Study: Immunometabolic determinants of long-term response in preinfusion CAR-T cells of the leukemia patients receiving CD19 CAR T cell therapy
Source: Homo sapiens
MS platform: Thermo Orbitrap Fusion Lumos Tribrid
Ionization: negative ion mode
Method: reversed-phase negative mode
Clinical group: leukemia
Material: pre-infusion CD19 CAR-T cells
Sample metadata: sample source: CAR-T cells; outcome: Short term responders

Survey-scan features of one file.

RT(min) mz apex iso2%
12.54 116.0354 6.6e4 -
12.54 114.0198 4.5e4 -
12.57 126.9052 2.8e5 -
12.58 208.9839 5.1e4 -
12.61 209.8335 1.1e5 -
12.61 135.0507 8.2e4 -
12.62 146.9661 2.9e5 -
12.62 206.9720 1.2e5 -
12.62 239.9030 1.0e5 -
12.62 219.8455 9.1e4 -
12.62 117.0194 8.3e4 -
12.62 129.0195 6.8e4 -
12.62 252.9162 5.5e4 -
12.62 187.9421 5.2e4 -
12.62 265.8509 4.8e4 -
12.63 178.9780 1.0e5 -
12.63 135.9021 6.4e4 -
12.63 221.8424 5.9e4 -
12.64 125.8733 1.5e5 -
12.64 229.8743 5.9e4 -
12.64 137.0357 5.8e4 -
12.65 180.9736 1.1e5 -
12.65 157.8632 1.1e5 -
12.65 127.8703 1.0e5 -
12.65 202.0580 7.9e4 -
12.65 159.8603 7.2e4 -
12.65 202.4755 4.9e4 -
12.65 242.9434 4.9e4 -
12.65 257.9136 4.8e4 -
12.66 158.9788 9.4e4 -
12.66 129.9759 7.7e4 -
12.67 215.8685 3.4e5 -
12.68 217.8655 2.2e5 -
12.68 201.6848 5.7e4 -
12.69 125.8733 1.6e5 -
12.69 128.0354 1.0e5 -
12.69 121.0445 9.6e4 -
12.69 255.8222 4.9e4 -
12.69 135.0507 7.7e4 -
12.69 209.9267 5.7e4 -
12.75 131.0352 7.0e4 -
12.77 111.0201 1.1e5 -
12.78 233.9308 9.0e4 -
12.78 285.9086 5.1e4 -
12.79 135.9021 6.0e4 -
12.80 227.8944 7.5e4 -
12.81 111.0201 1.1e5 -
12.81 129.0194 6.4e4 -
12.81 202.0744 4.5e4 -
12.84 202.0569 1.1e5 -
12.86 201.6856 4.6e4 -
12.87 202.0581 1.1e5 -
12.90 111.0201 1.0e5 -
12.90 117.0194 8.0e4 -
12.92 125.8733 1.4e5 -
12.96 131.0351 7.1e4 -
12.97 135.9021 6.4e4 -
12.98 117.0194 8.5e4 -
12.98 121.0296 4.9e4 -
12.99 126.9051 1.5e5 -
13.00 135.0507 7.8e4 -
13.03 111.0201 1.1e5 -
13.04 179.9364 4.3e4 -
13.05 125.8733 1.4e5 -
13.05 202.4747 5.0e4 -
13.06 129.9759 6.7e4 -
13.07 117.0194 8.5e4 -
13.14 125.8733 1.5e5 -
13.14 126.9051 1.3e5 -
13.14 197.9034 7.2e4 -
13.15 129.9759 6.3e4 -
13.16 128.0354 9.4e4 -
13.17 131.0351 7.8e4 -
13.17 202.0524 5.0e4 -
13.18 121.0445 9.7e4 -
13.18 202.0581 9.4e4 -
13.18 122.0249 9.2e4 -
13.20 201.6833 4.7e4 -
13.21 135.9021 6.5e4 -
13.22 352.8538 1.1e5 -
13.22 111.0201 1.1e5 -
13.23 420.8412 7.4e4 -
13.24 135.0507 8.1e4 -
13.24 202.4730 4.6e4 -
13.25 117.0194 8.8e4 -
13.27 201.6856 4.9e4 -
13.30 126.9051 1.3e5 -
13.30 371.9010 4.5e4 -
13.31 125.8733 1.4e5 -
13.31 128.0354 1.0e5 -
13.36 202.0611 1.2e5 -
13.37 111.0201 1.0e5 -
13.38 122.0248 9.3e4 -
13.39 128.0354 1.0e5 -
13.40 225.8974 2.2e5 -
13.42 126.9051 1.4e5 -
13.45 127.0150 9.0e4 -
13.46 125.8733 1.3e5 -
13.46 128.0354 1.0e5 -
13.48 117.0194 9.2e4 -
13.49 123.9466 9.2e4 -
13.51 128.0354 9.8e4 -
13.53 202.0550 5.9e4 -
13.54 117.0194 9.0e4 -
13.57 127.0150 9.8e4 -
13.57 117.0194 8.9e4 -
13.58 112.9993 2.1e5 -
13.58 131.0351 8.0e4 -
13.61 126.9051 1.3e5 -
13.61 111.0201 1.0e5 -
13.64 121.0445 9.9e4 -
13.64 117.0194 8.8e4 -
13.65 123.9465 8.6e4 -
13.66 202.0543 5.4e4 -
13.67 128.0354 9.7e4 -
13.68 122.0248 9.3e4 -
13.68 135.0507 7.7e4 -
13.68 125.8733 1.4e5 -
13.71 117.0194 9.2e4 -
13.73 131.0351 8.3e4 -
13.75 121.0445 1.0e5 -
13.76 202.0580 8.2e4 -
13.78 111.0201 1.0e5 -
13.78 122.0248 9.1e4 -
13.79 145.0508 7.3e4 -
13.83 202.0596 8.8e4 -
13.84 126.9051 1.3e5 -
13.84 128.0354 9.8e4 -
13.85 121.0445 1.0e5 -
13.85 122.0248 9.7e4 -
13.86 127.0150 9.5e4 -
13.87 117.0194 9.3e4 -
13.87 202.0545 6.4e4 -
13.92 128.0354 9.7e4 -
13.96 117.0194 8.8e4 -
13.96 116.0354 5.9e4 -
13.98 121.0445 9.9e4 -
13.99 202.0900 1.5e5 -
14.00 135.0507 8.5e4 -
14.01 117.0194 9.4e4 -
14.02 126.9051 1.1e5 -
14.03 111.0201 1.0e5 -
14.05 131.0351 8.2e4 -
14.06 126.9051 1.1e5 -
14.08 121.0445 9.9e4 -
14.10 135.0507 7.8e4 -
14.10 202.0550 7.2e4 -
14.11 202.0993 5.6e4 -
14.14 202.0900 1.4e5 -
14.18 161.0458 9.2e4 -
14.18 131.0351 8.2e4 -
14.18 126.8811 4.8e4 -
14.19 122.0248 1.0e5 -
14.19 159.0665 4.9e4 -
14.20 125.8733 1.1e5 -
14.20 117.0194 9.6e4 -
14.20 123.9465 8.4e4 -
14.22 202.0574 6.7e4 -
14.27 126.9051 1.1e5 -
14.27 307.8560 9.9e4 -
14.27 129.9759 6.5e4 -
14.27 201.6830 4.5e4 -
14.29 202.0568 6.0e4 -
14.31 151.0709 3.1e5 -
14.31 129.0194 7.4e4 -
14.33 126.9051 1.1e5 -
14.33 111.0201 1.1e5 -
14.33 127.0150 9.7e4 -
14.37 201.6834 4.9e4 -
14.38 202.0900 1.3e5 -
14.38 117.0194 9.6e4 -
14.38 128.0354 9.5e4 -
14.42 111.0201 9.5e4 -
14.43 121.0445 9.4e4 -
14.46 202.0549 6.7e4 -
14.49 198.9374 2.4e5 -
14.50 121.0445 9.2e4 -
14.50 129.9759 6.1e4 -
14.51 180.8998 7.1e4 -
14.52 127.0150 1.0e5 -
14.58 126.9051 1.1e5 -
14.58 121.0296 5.2e4 -
14.59 117.0194 1.0e5 -
14.60 146.9388 3.3e5 -
14.60 127.0150 9.8e4 -
14.61 122.0248 9.5e4 -
14.67 117.0194 1.0e5 -
14.67 131.0351 8.1e4 -
14.70 126.9051 1.0e5 -
14.70 111.0201 1.0e5 -
14.70 122.0248 9.4e4 -
14.71 128.0354 9.2e4 -
14.72 127.0150 9.7e4 -
14.72 202.0547 5.9e4 -
14.74 117.0194 9.6e4 -
14.77 160.8423 2.3e5 -
14.77 162.8393 2.1e5 -
14.77 126.9051 1.0e5 -
14.77 189.8583 6.3e4 -
14.78 127.0150 9.0e4 -
